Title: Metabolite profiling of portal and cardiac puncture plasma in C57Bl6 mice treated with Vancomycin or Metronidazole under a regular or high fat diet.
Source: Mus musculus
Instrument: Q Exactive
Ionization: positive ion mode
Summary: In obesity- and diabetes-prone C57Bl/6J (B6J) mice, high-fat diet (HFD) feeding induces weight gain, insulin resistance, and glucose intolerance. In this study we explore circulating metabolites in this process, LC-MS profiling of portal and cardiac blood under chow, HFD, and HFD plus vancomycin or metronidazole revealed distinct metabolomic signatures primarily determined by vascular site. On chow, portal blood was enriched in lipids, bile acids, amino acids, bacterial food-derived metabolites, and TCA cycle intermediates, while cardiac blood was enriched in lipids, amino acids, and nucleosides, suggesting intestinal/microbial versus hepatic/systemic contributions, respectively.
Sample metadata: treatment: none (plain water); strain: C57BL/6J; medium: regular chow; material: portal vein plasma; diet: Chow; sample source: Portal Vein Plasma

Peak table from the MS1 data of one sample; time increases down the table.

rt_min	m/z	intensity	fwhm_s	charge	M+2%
1.72	522.235	2.3e5	3	-	-
1.72	278.129	2.1e5	3	-	-
1.72	571.379	5.6e5	4	1	-
1.72	362.251	4.7e5	7	-	-
1.72	611.370	4.1e5	3	-	-
1.72	404.260	3.4e5	7	-	-
1.72	678.399	2.6e5	3	1	-
1.72	501.303	2.2e5	3	-	-
1.72	478.202	1.9e5	3	-	-
1.72	671.265	9.9e5	3	1	-
1.72	465.243	9.2e5	5	1	-
1.72	439.227	7.0e5	3	-	-
1.72	374.250	3.2e5	9	-	-
1.72	130.084	2.5e5	2	-	-
1.72	327.250	2.3e5	6	-	-
1.72	541.274	2.1e5	3	-	-
1.72	478.231	2.0e5	1	-	-
1.73	511.285	1.6e6	3	1	-
1.73	277.126	1.5e6	5	-	-
1.73	385.219	1.4e6	3	1	-
1.73	518.330	1.2e6	5	1	-
1.73	331.245	6.6e5	3	-	-
1.73	399.271	6.2e5	4	-	-
1.73	451.227	5.1e5	5	1	-
1.73	203.090	4.3e5	5	-	-
1.73	348.235	4.3e5	8	-	-
1.73	345.261	3.6e5	5	-	-
1.73	390.245	3.3e5	5	-	-
1.73	459.276	3.0e5	4	-	-
1.73	632.627	2.1e5	2	-	-
1.73	415.265	2.0e5	6	-	-
1.73	476.215	2.0e5	3	-	-
1.73	417.281	1.6e6	6	-	-
1.73	437.211	7.6e5	5	-	-
1.73	430.240	6.5e5	2	1	-
1.73	650.638	6.2e5	3	1	-
1.73	411.234	3.7e5	5	-	-
1.73	294.152	3.4e5	4	-	-
1.73	288.215	2.0e5	3	-	-
1.74	648.623	1.7e6	4	1	-
1.74	299.219	1.2e6	4	1	-
1.74	313.235	6.2e5	4	-	-
1.74	255.063	3.2e5	3	-	-
1.74	411.196	2.7e5	5	-	-
1.74	289.162	2.6e5	4	-	-
1.74	487.286	2.3e5	3	-	-
1.74	256.189	2.3e6	3	-	-
1.74	267.170	2.0e6	3	1	-
1.74	431.297	1.3e6	5	-	-
1.74	403.266	9.3e5	5	-	-
1.74	371.204	8.2e5	3	-	-
1.74	592.401	7.5e5	3	1	-
1.74	306.189	7.5e5	3	-	-
1.74	274.199	5.9e5	9	-	-
1.74	425.249	4.7e5	5	-	-
1.74	630.612	4.6e5	3	1	-
1.74	385.292	4.5e5	4	-	-
1.74	397.218	4.4e5	5	-	-
1.74	425.212	3.9e5	4	-	-
1.74	388.157	3.7e5	5	-	-
1.74	604.598	3.4e5	3	-	-
1.74	157.049	3.0e5	5	-	-
1.74	636.624	2.8e5	4	-	-
1.74	265.102	2.7e5	3	-	-
1.74	583.341	2.0e5	3	-	-
1.75	578.385	2.4e6	3	1	10
1.75	497.269	2.4e6	3	1	-
1.75	317.230	2.2e6	4	1	-
1.75	375.198	1.4e6	3	1	-
1.75	420.292	1.4e6	3	1	-
1.75	218.137	1.2e6	8	-	-
1.75	389.250	1.0e6	4	-	-
1.75	385.255	9.8e5	3	1	-
1.75	622.608	9.1e5	4	1	-
1.75	462.275	6.7e5	3	-	-
1.75	238.178	5.2e5	2	-	-
1.75	423.196	4.8e5	5	-	-
1.75	129.090	4.4e5	4	-	-
1.75	543.349	4.0e5	3	-	-
1.75	620.592	3.9e5	2	1	-
1.75	657.249	3.8e5	4	-	-
1.75	273.215	3.5e5	4	-	-
1.75	287.219	3.3e5	3	-	-
1.75	357.188	2.7e5	4	-	-
1.75	120.044	2.5e5	3	-	-
1.75	101.059	2.3e5	4	-	-
1.75	129.127	2.3e5	2	-	-
1.75	360.235	2.4e6	4	-	-
1.75	346.219	1.1e6	5	-	-
1.75	156.137	7.1e5	3	-	-
1.75	242.173	4.0e5	3	-	-
1.75	272.184	3.7e5	5	-	-
1.75	207.137	3.5e5	6	-	-
1.75	205.142	3.5e5	3	-	-
1.75	255.194	3.4e5	4	-	-
1.75	211.108	3.0e5	3	-	-
1.75	279.110	2.9e5	4	-	-
1.75	174.148	2.5e5	2	-	-
1.75	376.229	2.3e5	5	-	-
1.75	397.180	2.0e5	1	-	-
1.76	392.225	2.4e6	3	1	-
1.76	389.287	2.4e6	3	1	-
1.76	483.253	2.0e6	4	-	-
1.76	406.277	1.8e6	3	1	-
1.76	371.240	1.5e6	3	1	-
1.76	217.142	4.2e5	3	-	-
1.76	157.121	4.1e5	6	-	-
1.76	113.059	2.7e5	4	-	-
1.76	325.235	1.9e5	4	-	-
1.76	371.276	1.9e6	3	1	-
1.76	378.209	1.7e6	3	1	-
1.76	432.189	1.4e6	3	1	-
1.76	361.183	1.0e6	3	1	-
1.76	178.085	7.7e5	3	-	-
1.76	564.370	5.3e5	2	1	-
1.76	455.261	2.7e5	3	-	-
1.76	263.162	2.0e5	4	-	-
1.76	625.260	1.9e5	6	-	-
1.76	392.261	9.8e5	3	-	-
1.76	490.298	8.3e5	2	1	-
1.76	327.214	7.9e5	6	1	-
1.76	185.116	6.5e5	4	-	-
1.76	139.111	4.5e5	4	-	-
1.76	124.111	3.4e5	4	-	-
1.76	115.075	2.6e5	3	-	-
1.76	353.229	2.1e5	3	-	-
1.77	469.238	1.8e6	3	-	-
1.77	315.178	1.1e6	9	-	-
1.77	375.235	9.6e5	4	-	-
1.77	332.204	9.3e5	4	-	-
1.77	364.230	8.0e5	5	-	-
1.77	203.127	6.6e5	3	-	-
1.77	341.229	6.6e5	6	-	-
1.77	246.168	6.3e5	5	-	-
1.77	295.188	4.8e5	4	-	-
1.77	306.225	4.8e5	2	-	-
1.77	347.204	4.0e5	3	-	-
1.77	195.137	3.9e5	3	-	-
1.77	253.178	3.3e5	4	-	-
1.77	339.214	2.8e5	3	-	-
1.77	249.147	2.8e5	6	-	-
1.77	448.183	2.5e5	4	-	-
1.77	438.215	2.1e5	4	-	-
1.77	447.256	2.7e6	3	1	-
1.77	375.271	2.6e6	3	1	-
1.77	357.261	2.6e6	3	1	-
1.77	276.215	1.8e6	4	-	-
1.77	350.214	1.2e6	3	1	-
1.77	228.158	1.1e6	3	-	-
1.77	357.224	1.0e6	3	1	-
1.77	273.204	8.8e5	3	-	-
1.77	304.173	7.9e5	5	-	-
1.77	221.152	7.4e5	3	-	-
1.77	318.188	7.0e5	3	-	-
1.77	210.148	5.9e5	2	-	-
1.77	258.168	5.2e5	2	-	-
1.77	631.234	3.8e5	2	-	-
1.77	268.152	3.7e5	3	-	-
1.77	387.235	3.5e5	2	-	-
1.77	309.203	3.3e5	3	-	-
1.77	152.106	2.8e5	3	-	-
1.77	293.172	2.8e5	5	-	-
1.77	284.183	2.6e5	3	-	-
1.77	411.270	2.5e5	3	-	-
1.77	242.145	2.1e5	3	-	-
1.77	358.219	2.1e5	6	-	-
1.78	390.208	1.7e6	3	1	-
1.78	641.255	9.9e5	4	1	-
1.78	109.101	8.2e5	8	-	-
1.78	364.193	7.2e5	2	-	-
1.78	311.182	5.8e5	4	-	-
1.78	423.211	5.6e5	2	-	-
1.78	409.180	5.3e5	4	-	-
1.78	538.516	4.7e5	3	-	-
1.78	325.197	4.6e5	3	-	-
1.78	550.356	4.4e5	3	-	-
1.78	508.204	3.3e5	3	-	-
1.78	330.196	3.2e5	2	-	-
1.78	279.193	2.9e5	3	-	-
1.78	327.177	2.3e5	2	-	-
1.78	239.162	2.6e6	3	1	-
1.78	399.247	1.9e6	2	1	-
1.78	172.104	1.6e6	3	-	-
1.78	455.222	1.2e6	3	-	-
1.78	232.153	9.1e5	5	-	-
1.78	221.116	4.9e5	4	-	-
1.78	470.241	4.2e5	3	-	-
1.78	333.188	4.1e5	3	-	-
1.78	347.167	3.9e5	3	-	-
1.78	126.099	3.9e5	3	-	-
1.78	83.084	3.6e5	1	-	-
1.78	329.147	3.0e5	4	-	-
1.78	336.199	2.9e5	5	-	-
1.78	350.178	2.7e5	2	-	-
1.78	316.209	2.4e5	2	-	-
1.78	123.116	2.2e5	3	-	-
1.79	387.199	2.3e6	5	-	-
1.79	406.313	2.2e6	4	1	-
1.79	419.224	1.1e6	3	1	-
1.79	378.245	7.3e5	4	-	-
